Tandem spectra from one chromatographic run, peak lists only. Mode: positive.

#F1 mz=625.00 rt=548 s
[439.230 100],[415.209 62],[523.251 50],[413.193 35],[440.234 23],[605.387 16],[416.212 14],[437.215 14],[524.254 12],[508.252 12]

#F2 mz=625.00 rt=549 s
[439.231 100],[523.252 58],[415.209 54],[413.194 31],[440.234 21],[508.252 16],[524.255 15],[437.216 14],[605.387 13],[401.194 13]

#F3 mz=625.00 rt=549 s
[439.231 100],[523.252 67],[415.209 39],[413.194 23],[440.235 22],[342.316 18],[525.266 17],[401.194 17],[524.255 17],[508.252 16]

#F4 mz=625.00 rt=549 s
[439.231 100],[523.252 68],[415.209 25],[525.266 24],[342.316 24],[401.194 22],[440.235 22],[524.255 18],[210.087 15],[445.314 14]

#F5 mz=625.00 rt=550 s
[439.231 100],[523.252 61],[525.267 33],[401.194 26],[342.316 25],[210.087 22],[440.235 22],[445.313 17],[524.255 16],[415.209 16]

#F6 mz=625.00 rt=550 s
[439.231 100],[523.252 46],[525.267 40],[210.087 27],[401.194 25],[342.316 24],[440.234 22],[445.314 19],[415.209 15],[529.242 12]

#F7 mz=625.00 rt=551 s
[439.231 100],[525.267 53],[210.087 36],[523.252 32],[415.210 23],[440.235 22],[342.315 21],[401.194 20],[445.313 18],[529.242 17]

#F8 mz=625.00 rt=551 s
[439.231 100],[525.268 71],[210.087 49],[415.210 33],[523.252 29],[529.243 26],[440.235 22],[342.316 21],[445.314 20],[413.194 19]

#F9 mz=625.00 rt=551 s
[439.232 100],[525.268 90],[210.087 63],[523.252 38],[415.209 37],[529.242 35],[413.194 26],[440.236 23],[526.271 23],[445.313 22]

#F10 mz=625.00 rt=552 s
[439.232 100],[525.267 95],[210.087 67],[523.252 55],[529.242 41],[415.210 31],[413.195 26],[552.278 26],[489.339 26],[526.271 25]

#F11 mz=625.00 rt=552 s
[439.231 100],[525.268 82],[523.252 63],[210.087 53],[529.241 38],[611.304 27],[489.340 23],[440.235 23],[459.356 22],[552.279 22]

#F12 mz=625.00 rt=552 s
[439.231 100],[525.267 57],[523.251 54],[210.087 36],[529.241 31],[611.304 29],[440.234 22],[489.340 21],[313.274 19],[445.314 16]

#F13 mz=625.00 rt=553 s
[439.231 100],[523.252 49],[525.268 42],[611.305 30],[529.242 27],[210.087 25],[440.234 22],[489.339 16],[401.194 16],[313.274 16]

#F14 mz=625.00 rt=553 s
[439.231 100],[523.252 48],[525.267 40],[611.304 30],[529.242 26],[210.087 24],[440.235 22],[401.194 15],[489.340 15],[413.194 13]

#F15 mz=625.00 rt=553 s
[439.230 100],[523.252 64],[525.267 51],[611.304 37],[529.242 30],[210.087 29],[413.194 22],[440.234 22],[357.147 21],[524.255 17]

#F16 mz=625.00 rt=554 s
[523.252 100],[439.231 86],[525.267 63],[357.148 47],[611.304 42],[413.194 42],[210.087 35],[529.241 31],[351.131 27],[524.256 25]

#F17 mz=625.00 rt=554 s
[523.252 100],[357.147 67],[413.194 46],[525.267 46],[439.231 44],[351.130 38],[611.304 33],[556.436 30],[524.256 26],[210.087 23]

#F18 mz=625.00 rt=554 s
[523.252 100],[357.148 79],[413.194 50],[351.130 47],[525.266 35],[556.436 33],[611.305 28],[439.231 27],[524.255 24],[392.157 23]

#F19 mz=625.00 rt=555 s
[523.252 100],[357.148 90],[351.131 50],[413.194 46],[556.437 35],[415.210 33],[525.267 26],[524.256 26],[392.157 25],[439.231 25]

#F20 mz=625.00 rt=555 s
[523.252 100],[357.147 96],[415.210 68],[351.130 53],[413.194 41],[556.436 34],[439.231 33],[392.157 28],[524.255 26],[525.266 24]

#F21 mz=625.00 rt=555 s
[415.209 100],[357.147 88],[523.251 81],[351.130 50],[439.230 35],[413.194 31],[556.436 30],[251.144 25],[392.156 25],[416.213 22]

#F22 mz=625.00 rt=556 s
[415.209 100],[357.147 63],[523.251 54],[351.130 37],[439.230 29],[416.213 23],[251.144 21],[413.194 20],[556.436 19],[392.157 17]

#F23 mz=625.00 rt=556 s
[415.210 100],[357.148 53],[523.252 48],[351.131 30],[416.213 23],[439.231 21],[251.144 19],[413.194 16],[158.154 15],[392.157 13]

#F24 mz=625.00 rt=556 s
[415.209 100],[523.251 52],[357.147 50],[351.130 28],[158.154 27],[416.212 22],[251.144 16],[439.232 16],[525.266 14],[413.193 13]

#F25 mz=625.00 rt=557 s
[415.209 100],[523.252 72],[357.148 54],[158.154 38],[351.131 32],[416.213 22],[524.255 18],[251.143 15],[611.304 15],[525.265 14]

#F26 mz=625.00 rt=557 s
[523.252 100],[415.210 94],[357.148 65],[158.154 44],[351.131 40],[524.256 25],[416.213 22],[611.304 18],[525.265 16],[392.157 15]

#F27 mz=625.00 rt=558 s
[523.251 100],[415.209 70],[357.148 64],[351.130 40],[158.154 36],[524.256 27],[313.236 21],[611.304 16],[416.213 15],[392.157 15]

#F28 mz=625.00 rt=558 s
[523.252 100],[357.148 65],[415.209 57],[351.130 43],[358.363 27],[313.235 26],[524.255 26],[158.154 20],[611.304 15],[392.157 15]

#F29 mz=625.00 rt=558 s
[523.252 100],[357.147 65],[415.209 50],[358.366 46],[351.130 44],[524.255 26],[313.235 26],[609.289 15],[611.304 15],[392.157 15]

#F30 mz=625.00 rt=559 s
[523.251 100],[357.148 66],[358.367 50],[415.209 47],[351.131 43],[524.256 25],[313.236 21],[611.304 18],[609.289 17],[525.264 15]

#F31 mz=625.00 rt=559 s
[523.252 100],[357.148 65],[415.210 44],[358.367 43],[351.131 43],[524.255 24],[611.304 21],[609.289 19],[457.220 16],[423.252 16]

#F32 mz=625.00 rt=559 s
[523.252 100],[357.148 74],[351.131 49],[415.210 47],[235.170 37],[262.145 32],[358.367 29],[611.304 27],[524.256 26],[423.252 21]

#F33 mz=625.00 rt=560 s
[357.147 100],[523.251 98],[235.170 92],[262.145 70],[351.130 67],[415.210 49],[611.304 38],[179.107 27],[524.255 26],[609.289 26]

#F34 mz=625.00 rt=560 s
[235.170 100],[357.148 82],[262.145 72],[523.252 55],[351.131 52],[611.304 34],[179.107 29],[277.181 27],[415.210 26],[609.289 21]

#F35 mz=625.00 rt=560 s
[235.170 100],[262.145 77],[357.148 75],[351.131 51],[611.304 38],[523.252 36],[277.181 29],[179.107 29],[526.427 27],[324.327 27]

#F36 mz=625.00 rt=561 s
[235.170 100],[357.147 89],[262.145 78],[351.130 56],[611.303 53],[526.426 43],[324.327 43],[523.252 41],[326.379 37],[277.181 29]

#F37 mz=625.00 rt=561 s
[357.148 100],[326.379 90],[235.170 79],[611.304 76],[351.130 65],[523.252 62],[262.145 61],[324.327 60],[526.426 53],[357.261 49]

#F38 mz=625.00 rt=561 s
[326.379 100],[357.261 95],[357.148 85],[611.305 76],[523.252 73],[324.327 60],[351.131 54],[235.170 36],[526.427 36],[262.145 29]

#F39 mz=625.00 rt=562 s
[357.261 100],[326.379 57],[523.252 55],[357.148 55],[611.305 54],[324.327 48],[351.131 37],[270.316 19],[358.265 19],[415.210 19]

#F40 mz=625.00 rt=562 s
[357.262 100],[611.305 48],[324.327 47],[357.148 46],[523.252 42],[415.210 29],[351.131 29],[326.379 26],[270.317 26],[358.265 18]

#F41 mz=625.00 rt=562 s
[357.261 100],[415.209 56],[611.304 55],[324.326 51],[357.148 46],[523.252 34],[270.316 30],[351.131 29],[369.385 19],[358.265 17]

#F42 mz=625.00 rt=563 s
[415.210 100],[357.261 85],[611.304 70],[357.148 50],[324.327 50],[351.131 31],[270.316 29],[416.213 24],[523.252 24],[612.309 22]

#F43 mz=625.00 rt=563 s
[415.209 100],[611.303 65],[357.261 41],[357.147 35],[324.326 29],[416.212 22],[351.130 21],[612.308 20],[251.143 16],[270.316 14]

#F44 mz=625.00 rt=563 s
[415.210 100],[611.304 67],[357.261 28],[357.148 27],[451.232 23],[416.214 23],[612.308 21],[324.327 19],[351.131 17],[251.145 16]

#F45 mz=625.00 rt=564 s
[415.209 100],[611.304 79],[451.231 51],[357.261 33],[357.147 27],[612.308 23],[416.213 23],[365.137 17],[351.131 17],[324.327 15]

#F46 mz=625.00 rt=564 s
[451.231 100],[415.210 92],[611.304 85],[401.288 43],[357.261 42],[612.308 26],[357.148 26],[452.234 24],[416.213 20],[365.137 18]

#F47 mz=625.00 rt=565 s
[451.231 100],[401.288 62],[611.304 52],[415.210 49],[357.261 28],[452.234 23],[612.308 17],[357.148 14],[402.291 12],[416.213 11]

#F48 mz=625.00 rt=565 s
[451.231 100],[401.288 88],[611.304 41],[415.209 36],[452.234 22],[402.291 19],[357.261 18],[612.308 13],[457.220 12],[296.253 10]

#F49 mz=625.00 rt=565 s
[401.288 100],[451.231 89],[611.304 36],[415.210 26],[402.291 20],[452.234 20],[612.308 11],[457.221 11],[357.261 10],[296.253 8]

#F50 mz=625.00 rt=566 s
[401.288 100],[451.231 82],[611.304 36],[415.210 20],[402.291 20],[452.234 19],[612.308 11],[457.220 9],[296.253 8],[231.138 6]

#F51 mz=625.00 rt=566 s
[401.288 100],[451.231 88],[611.305 44],[402.291 20],[452.234 20],[415.210 15],[612.308 13],[457.221 8],[296.255 7],[453.241 6]

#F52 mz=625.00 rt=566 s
[401.288 100],[451.231 97],[611.304 54],[452.234 22],[402.291 21],[612.308 17],[415.209 12],[296.249 11],[453.242 10],[457.220 8]

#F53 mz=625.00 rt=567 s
[401.288 100],[451.230 94],[611.304 63],[445.314 23],[452.234 22],[402.291 20],[612.307 18],[357.148 15],[453.243 15],[365.137 13]

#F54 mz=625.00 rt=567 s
[401.288 100],[451.231 84],[445.314 72],[611.304 65],[357.147 36],[351.130 24],[365.137 23],[457.221 20],[453.244 20],[402.292 20]

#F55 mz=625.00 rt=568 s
[445.314 100],[401.288 39],[357.148 36],[451.231 28],[351.131 26],[611.305 24],[446.317 23],[423.253 13],[365.137 12],[457.221 10]

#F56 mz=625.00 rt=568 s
[445.314 100],[357.147 31],[351.131 22],[446.317 22],[401.288 21],[451.231 18],[611.305 18],[423.252 12],[365.137 9],[457.221 7]

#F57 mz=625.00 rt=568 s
[445.314 100],[357.148 33],[446.317 23],[351.131 23],[611.304 16],[451.230 14],[401.288 13],[423.251 10],[365.137 7],[457.220 6]

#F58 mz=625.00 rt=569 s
[445.314 100],[357.147 39],[351.130 27],[446.317 23],[611.304 18],[451.230 14],[423.251 9],[457.220 8],[401.287 8],[358.151 7]

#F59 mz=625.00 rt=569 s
[445.314 100],[357.147 53],[351.130 37],[489.340 24],[446.317 23],[611.304 22],[451.231 18],[457.220 15],[358.151 10],[279.094 8]

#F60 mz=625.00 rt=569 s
[445.314 100],[489.340 73],[357.147 73],[351.131 50],[451.231 31],[611.304 27],[457.220 26],[446.317 23],[490.342 18],[358.151 12]

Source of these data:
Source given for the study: cover crops
Study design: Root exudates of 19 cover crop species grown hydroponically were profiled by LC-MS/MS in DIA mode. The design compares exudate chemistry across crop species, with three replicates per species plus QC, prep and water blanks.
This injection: material: root exudate; method: UPLC T3 column, positive mode, Q-TOF DIA; setting: hydroponic
Project: CoverCrop RootExudates LCMS/MS DIA
